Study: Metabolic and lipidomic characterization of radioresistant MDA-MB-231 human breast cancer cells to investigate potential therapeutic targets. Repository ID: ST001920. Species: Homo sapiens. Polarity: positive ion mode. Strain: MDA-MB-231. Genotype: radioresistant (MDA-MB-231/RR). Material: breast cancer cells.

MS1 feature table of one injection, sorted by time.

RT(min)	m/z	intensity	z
1.45	825.5	2.1e4	-
1.45	809.2	2.0e4	-
1.45	1035.4	3.3e4	-
1.45	1034.2	2.7e4	-
1.45	508.7	2.6e4	-
1.45	831.0	2.2e4	-
1.45	782.8	2.2e4	-
1.45	794.6	2.0e4	-
1.45	522.7	2.2e4	-
1.45	811.5	2.2e4	-
1.45	633.0	2.1e4	-
1.45	598.6	2.0e4	-
1.45	785.3	3.9e4	-
1.45	833.2	3.5e4	1
1.45	718.3	2.7e4	-
1.45	768.4	2.5e4	-
1.45	580.7	2.3e4	-
1.45	960.0	2.1e4	-
1.45	613.4	2.1e4	-
1.45	616.7	2.5e4	-
1.45	828.1	2.2e4	-
1.45	775.6	2.1e4	-
1.45	1039.0	2.1e4	-
1.45	919.9	2.1e4	-
1.46	610.6	4.1e4	-
1.46	563.1	3.6e4	-
1.46	797.7	2.9e4	-
1.46	832.3	2.5e4	-
1.46	563.8	2.4e4	-
1.46	1037.0	2.4e4	-
1.46	581.0	2.2e4	-
1.46	778.2	2.2e4	-
1.46	780.0	2.0e4	-
1.46	608.4	3.3e4	-
1.46	832.7	3.2e4	-
1.46	627.0	3.1e4	-
1.46	626.0	2.7e4	-
1.46	1038.6	2.6e4	-
1.46	814.6	2.5e4	-
1.46	831.1	2.4e4	-
